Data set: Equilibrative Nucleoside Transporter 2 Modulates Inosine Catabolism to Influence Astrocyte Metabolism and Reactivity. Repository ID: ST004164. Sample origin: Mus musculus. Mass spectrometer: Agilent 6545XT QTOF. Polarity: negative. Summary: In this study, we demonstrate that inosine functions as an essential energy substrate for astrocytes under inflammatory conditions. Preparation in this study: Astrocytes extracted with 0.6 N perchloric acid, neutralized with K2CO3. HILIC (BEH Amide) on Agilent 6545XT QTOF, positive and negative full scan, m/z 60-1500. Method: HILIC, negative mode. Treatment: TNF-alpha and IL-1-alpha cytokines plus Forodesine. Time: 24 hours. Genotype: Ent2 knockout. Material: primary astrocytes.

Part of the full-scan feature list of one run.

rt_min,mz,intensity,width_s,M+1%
5.28,210.0,2.4e3,3,-
5.28,97.0,1.2e3,2,-
5.28,248.0,8.6e2,4,-
5.28,232.0,7.7e2,3,-
5.28,421.1,6.7e2,2,-
5.29,147.0,4.5e2,3,-
5.29,524.1,2.0e3,2,-
5.31,111.0,6.0e2,3,-
5.32,85.0,7.0e3,3,-
5.32,129.0,1.1e3,3,-
5.32,173.0,1.1e3,6,-
5.33,154.9,1.2e3,6,-
5.34,445.1,2.4e3,3,-
5.34,136.9,3.9e2,4,-
5.35,347.0,2.4e4,3,7
5.36,385.0,1.1e3,3,-
5.36,369.0,4.8e2,3,-
5.38,141.0,5.1e2,5,-
5.39,194.9,6.1e2,17,-
5.40,229.0,6.5e2,4,-
5.40,165.0,5.9e2,5,-
5.41,154.0,4.6e2,4,-
5.42,178.9,1.3e3,3,-
5.42,196.9,7.1e2,13,-
5.44,174.9,1.4e3,4,-
5.44,428.9,8.2e2,6,-
5.44,314.9,5.9e2,6,-
5.44,314.9,5.1e2,4,-
5.44,412.9,4.7e2,6,-
5.45,79.0,5.0e5,9,0
5.45,97.0,1.7e5,5,-
5.45,194.9,1.9e4,5,-
5.45,176.9,9.5e3,5,-
5.45,292.9,4.8e3,6,-
5.45,236.9,4.4e3,3,-
5.45,63.0,3.2e3,7,-
5.45,414.8,1.6e3,3,-
5.45,254.9,1.4e3,4,-
5.45,334.9,1.3e3,3,-
5.45,390.9,1.3e3,5,-
5.45,156.9,1.2e3,4,-
5.45,330.9,9.4e2,7,-
5.45,232.9,9.1e2,9,-
5.45,199.0,7.3e2,4,-
5.45,158.9,6.5e2,4,-
5.45,234.9,5.4e2,7,-
5.45,512.8,4.7e2,4,-
5.45,316.9,4.3e2,2,-
5.45,526.8,3.8e2,4,-
5.45,181.0,3.8e2,3,-
5.46,278.9,3.2e3,4,-
5.46,296.9,8.1e2,4,-
5.46,260.9,6.8e2,5,-
5.46,488.9,5.9e2,4,-
5.46,259.0,4.5e2,4,-
5.46,198.9,4.1e2,9,-
5.47,216.9,8.8e2,7,-
5.47,99.0,7.6e2,6,-
5.48,354.1,2.8e3,3,-
5.48,129.0,6.2e2,3,-
5.49,426.0,2.5e4,3,7
5.49,85.0,5.8e2,4,-
5.49,524.0,5.9e2,2,-
5.49,250.0,5.4e2,2,-
5.49,422.5,4.5e2,2,-
5.52,322.0,1.2e3,3,-
5.55,140.0,5.2e3,4,-
5.56,238.0,4.8e2,3,-
5.57,167.0,3.8e3,3,-
5.58,185.0,1.5e3,3,-
5.62,101.0,1.5e3,3,-
5.63,338.1,2.8e3,3,-
5.63,73.0,3.8e2,3,-
5.64,117.0,7.6e2,2,-
5.64,73.0,9.1e2,4,-
5.68,373.0,4.0e2,2,-
5.69,153.0,4.3e2,2,-
5.70,129.0,2.8e3,13,-
5.70,147.0,2.2e3,6,-
5.70,103.0,8.4e2,5,-
5.71,85.0,9.5e3,14,5
5.71,425.1,4.4e2,2,-
5.72,726.2,1.8e3,3,29
5.72,362.6,1.4e3,3,-
5.72,363.1,6.4e2,2,-
5.73,111.0,1.2e4,14,6
5.73,403.0,2.6e3,3,-
5.73,242.1,7.7e2,5,-
5.74,168.0,4.1e3,6,-
5.75,191.0,1.8e4,14,6
5.75,87.0,1.6e4,14,-
5.77,337.0,1.0e3,14,-
5.78,88.0,5.1e2,14,-
5.78,173.0,4.4e2,20,-
5.79,174.9,1.0e3,11,-
5.80,295.0,2.7e3,14,-
5.80,294.0,6.6e2,14,-
5.80,610.1,6.5e2,3,-
5.82,234.9,4.0e2,10,-
5.83,154.9,4.1e2,13,-
